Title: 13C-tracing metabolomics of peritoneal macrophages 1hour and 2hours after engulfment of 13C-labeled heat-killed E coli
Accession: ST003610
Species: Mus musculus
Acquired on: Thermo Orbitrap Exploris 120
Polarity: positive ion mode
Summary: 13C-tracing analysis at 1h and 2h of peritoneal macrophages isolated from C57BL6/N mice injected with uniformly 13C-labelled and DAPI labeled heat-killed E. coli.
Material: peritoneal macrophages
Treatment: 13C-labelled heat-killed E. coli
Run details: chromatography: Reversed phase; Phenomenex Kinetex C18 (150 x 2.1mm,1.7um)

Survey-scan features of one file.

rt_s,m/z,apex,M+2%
103,529.579,8.0e4,-
103,305.157,6.6e4,-
103,581.811,5.8e4,-
103,523.258,5.8e4,-
103,521.281,5.6e4,-
103,374.578,5.4e4,-
104,300.199,1.1e6,-
104,84.081,5.8e5,-
104,508.527,4.3e5,-
104,676.698,3.8e5,-
104,217.155,2.8e5,-
104,540.040,1.5e5,-
104,271.845,1.4e5,-
104,599.391,1.3e5,-
104,580.825,1.1e5,-
104,150.128,1.1e5,-
104,561.625,9.9e4,-
104,242.207,8.1e4,-
104,540.291,6.4e4,-
104,551.278,6.0e4,-
104,314.181,5.9e4,-
104,678.600,5.7e4,-
104,269.095,1.0e6,-
104,263.143,7.1e5,-
104,295.165,4.2e5,-
104,265.155,3.5e5,-
104,329.150,2.3e5,-
104,654.309,1.5e5,-
104,342.875,1.2e5,-
104,546.621,8.3e4,-
104,584.058,8.2e4,-
104,257.170,8.1e4,-
104,744.982,7.5e4,-
104,302.207,7.1e4,-
104,745.182,6.9e4,-
104,180.102,2.8e5,-
104,344.228,2.3e5,-
104,332.871,2.7e5,-
104,350.207,2.2e5,-
104,372.220,1.3e5,-
104,634.555,8.3e4,-
104,830.225,5.4e4,-
105,849.018,2.8e5,-
105,848.617,2.4e5,-
105,848.416,1.0e5,-
105,388.254,8.8e4,-
105,846.416,5.7e4,-
105,808.999,9.6e5,-
105,809.199,7.7e5,-
105,808.798,7.6e5,-
105,809.400,4.3e5,-
105,808.598,3.2e5,-
105,809.600,2.7e5,-
105,848.817,2.5e5,-
105,834.610,1.6e5,-
105,849.219,1.5e5,-
105,834.410,1.5e5,-
105,834.811,1.2e5,-
105,835.011,7.8e4,-
105,846.016,6.8e4,-
105,846.218,5.5e4,-
105,820.011,1.2e5,-
106,820.212,1.4e5,-
106,420.727,1.3e5,-
106,820.411,1.2e5,-
106,432.280,1.2e5,-
106,820.611,1.1e5,-
106,819.809,8.7e4,-
106,297.127,6.5e4,-
106,809.916,6.1e4,-
106,713.422,1.5e5,-
106,476.307,1.1e5,-
106,304.166,7.3e4,-
106,245.186,1.0e6,-
106,130.159,6.2e5,-
106,882.893,3.3e5,-
106,559.345,1.7e5,-
106,342.239,1.3e5,-
106,243.170,7.5e4,-
106,870.445,3.0e5,-
106,318.181,2.9e5,-
106,889.902,2.6e5,-
106,710.610,2.6e5,-
106,660.096,2.5e5,-
106,866.942,2.3e5,-
106,870.195,2.3e5,-
106,201.008,2.2e5,-
106,710.360,1.8e5,-
106,869.944,1.3e5,-
106,344.254,9.2e4,-
106,953.931,8.9e4,-
106,107.020,7.3e4,-
107,158.961,6.9e5,-
107,176.143,4.4e5,-
107,313.155,4.3e5,-
107,459.257,2.6e5,-
107,199.988,2.0e5,-
107,781.765,1.9e5,-
107,866.691,1.9e5,-
107,659.845,1.8e5,-
107,158.003,1.8e5,-
107,98.014,1.4e5,-
107,171.993,1.2e5,-
107,183.987,8.7e4,-
107,866.441,7.7e4,-
107,189.148,7.3e5,-
107,211.130,5.2e5,-
107,253.141,1.8e5,-
107,663.600,1.8e5,-
107,781.914,1.6e5,-
107,215.125,1.4e5,-
107,352.166,1.3e5,-
107,176.972,1.2e5,-
107,213.148,1.2e5,-
107,90.005,9.5e4,-
107,174.128,9.2e4,-
107,153.127,8.9e4,-
107,681.860,6.2e4,-
107,260.186,2.6e5,-
107,186.956,2.6e5,-
107,180.065,1.4e5,-
107,112.519,1.4e5,-
107,663.349,1.4e5,-
107,172.977,9.9e4,-
107,191.001,8.6e4,-
107,141.114,2.3e5,-
107,113.096,1.8e5,-
107,171.099,1.8e5,-
107,355.064,1.7e5,-
107,169.977,1.3e5,-
107,437.275,9.1e4,-
107,757.636,8.4e4,-
107,131.930,8.3e4,-
108,259.202,5.0e5,-
108,239.175,2.3e5,-
108,119.086,1.5e5,-
108,781.664,1.3e5,-
108,178.159,1.1e5,-
108,128.951,9.7e4,-
108,139.963,8.2e4,-
108,190.159,8.1e4,-
108,363.238,3.5e5,-
108,126.972,1.6e5,-
108,100.011,1.6e5,-
108,255.157,1.4e5,-
108,143.997,6.5e4,-
108,140.951,6.1e4,-
108,153.091,5.4e4,-
108,293.186,1.5e5,-
108,295.115,1.5e5,-
108,116.524,1.4e5,-
108,154.967,1.1e5,-
108,290.160,8.6e4,-
109,204.105,3.8e5,-
109,345.227,1.8e5,-
109,125.986,1.7e5,-
109,102.092,1.4e5,-
109,108.518,1.1e5,-
109,291.195,7.5e4,-
109,141.959,1.1e6,-
109,99.014,7.6e5,-
109,100.076,2.2e5,-
109,118.086,2.1e5,-
109,169.122,1.5e5,-
109,202.159,1.3e5,-
109,214.141,1.3e5,-
109,99.011,1.2e5,-
109,218.211,8.9e4,-
109,97.515,6.4e5,-
109,131.974,5.0e5,-
109,195.993,3.5e5,-
109,77.999,3.3e5,-
109,385.220,2.3e5,-
109,99.013,1.9e5,-
109,170.096,1.4e5,-
109,203.085,1.2e5,-
109,165.983,1.1e5,-
109,283.263,9.6e4,-
109,76.039,9.1e4,-
109,155.975,5.5e4,-
109,151.035,5.4e4,-
109,174.953,2.1e5,-
109,90.007,1.4e5,-
109,235.094,9.0e4,-
109,125.964,7.6e4,-
109,235.190,5.7e4,-
110,353.117,8.8e5,-
110,88.509,3.9e5,-
110,112.519,2.1e5,-
110,185.154,1.7e5,-
110,111.969,1.6e5,-
110,257.168,1.3e5,-
110,200.996,1.2e5,-
110,119.536,1.1e5,-
110,172.133,1.0e5,-
110,196.017,7.5e4,-
110,194.115,7.1e4,-
110,195.102,5.9e4,-
110,309.127,4.8e5,-
110,265.105,5.6e4,-
